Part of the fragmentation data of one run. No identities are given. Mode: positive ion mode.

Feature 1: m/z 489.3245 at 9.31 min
# m/z;Relative
171.092;3
193.136;2
237.140;3
288.921;3
294.290;3
363.215;5
375.255;8
403.245;60
403.325;2
404.247;24
405.252;5
417.264;6
418.270;3
426.426;3
431.310;2
445.294;5
446.301;2
459.312;3
460.315;4
487.279;3
487.352;7
489.319;100

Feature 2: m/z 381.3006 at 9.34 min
# m/z;Relative
93.072;3
109.100;11
151.927;3
177.114;3
183.056;3
239.239;4
241.107;4
243.933;3
260.179;3
275.160;3
291.806;3
295.203;3
308.991;3
314.853;3
319.266;3
340.365;3
365.331;3
378.667;3
378.780;3
379.282;9
379.320;3
381.298;100

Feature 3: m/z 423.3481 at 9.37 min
# m/z;Relative
137.056;7
142.931;6
165.049;7
175.908;5
189.220;6
195.098;5
209.112;5
235.136;5
237.140;9
251.122;5
265.176;6
288.927;6
296.182;8
315.225;6
323.226;6
421.259;9
421.299;7
421.339;4
423.347;100

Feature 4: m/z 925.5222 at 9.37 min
# m/z;Relative
226.949;11
251.121;10
258.939;7
351.174;13
369.196;13
465.241;19
466.248;10
471.252;8
479.256;11
480.262;10
483.248;12
522.595;11
579.313;38
583.306;12
693.378;9
694.383;15
697.376;13
706.239;8
922.008;35
922.107;9
923.016;11
925.513;100

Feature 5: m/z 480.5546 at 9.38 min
# m/z;Relative
131.028;12
169.099;8
171.090;8
190.018;8
197.078;9
221.108;10
223.084;9
223.129;12
225.143;9
227.142;12
229.078;10
242.283;9
298.911;10
337.149;8
377.229;12
423.360;11
451.274;10
460.162;12
478.354;13
478.531;10
478.721;9
480.548;100

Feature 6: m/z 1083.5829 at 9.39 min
# m/z;Relative
158.959;14
201.108;8
217.160;8
226.952;26
328.114;8
336.926;9
367.141;8
507.203;9
509.317;9
563.184;8
589.316;8
638.332;8
665.361;10
751.275;8
851.814;9
859.773;8
909.578;9
943.021;11
965.496;9
991.040;8
1019.415;8
1083.572;100

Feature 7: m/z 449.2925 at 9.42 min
# m/z;Relative
123.044;34
167.065;15
190.160;9
197.072;10
206.124;22
212.061;10
226.951;16
229.072;10
235.095;13
235.129;80
236.131;19
239.093;10
251.125;16
252.889;10
267.158;19
291.239;9
305.207;100
306.211;36
381.296;64
411.188;9
447.315;10
449.292;57

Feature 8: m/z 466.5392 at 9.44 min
# m/z;Relative
123.036;1
132.108;1
139.018;2
167.070;2
171.094;1
209.117;3
227.139;1
238.121;2
242.281;1
251.101;3
252.101;2
253.142;2
267.102;1
269.118;2
270.315;1
281.174;2
289.191;2
365.225;1
371.881;1
424.861;1
464.342;2
466.534;100

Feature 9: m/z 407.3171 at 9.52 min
# m/z;Relative
134.090;7
140.161;7
166.110;9
167.076;9
169.104;8
180.053;7
208.077;9
211.101;8
226.953;8
231.180;7
252.096;9
263.197;9
265.185;9
298.729;7
323.216;13
347.794;8
367.268;7
405.253;7
405.289;18
405.320;10
407.314;100

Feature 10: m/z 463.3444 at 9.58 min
# m/z;Relative
95.082;18
120.992;19
121.064;20
139.018;19
142.941;23
208.112;21
223.122;20
226.941;19
249.121;19
251.105;40
319.224;27
322.725;19
328.875;19
339.199;19
362.007;22
379.217;17
399.270;19
402.721;21
442.156;20
461.324;58
461.367;18
463.340;100

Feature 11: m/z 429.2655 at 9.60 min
# m/z;Relative
70.973;10
158.966;25
209.112;44
226.952;66
243.135;66
244.137;29
261.145;42
273.108;14
274.114;14
275.110;10
285.146;34
295.113;10
314.189;12
317.137;16
322.185;10
329.181;16
330.177;31
331.182;14
373.199;55
374.198;12
427.302;17
429.261;100

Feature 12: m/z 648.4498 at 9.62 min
# m/z;Relative
137.056;7
221.138;6
258.282;7
262.144;7
267.183;6
269.089;8
285.150;6
291.154;8
311.181;8
321.046;6
346.184;7
367.328;7
378.090;7
403.245;12
432.298;7
433.176;7
445.247;7
489.881;8
582.340;6
645.468;7
646.452;7
648.443;100

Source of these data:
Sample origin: Cyanobacteria
Mass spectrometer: maXis
Preparation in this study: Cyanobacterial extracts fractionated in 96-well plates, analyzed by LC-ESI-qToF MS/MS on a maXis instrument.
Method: LC-ESI-qToF MS/MS, maXis
Title: Cyanobacteria
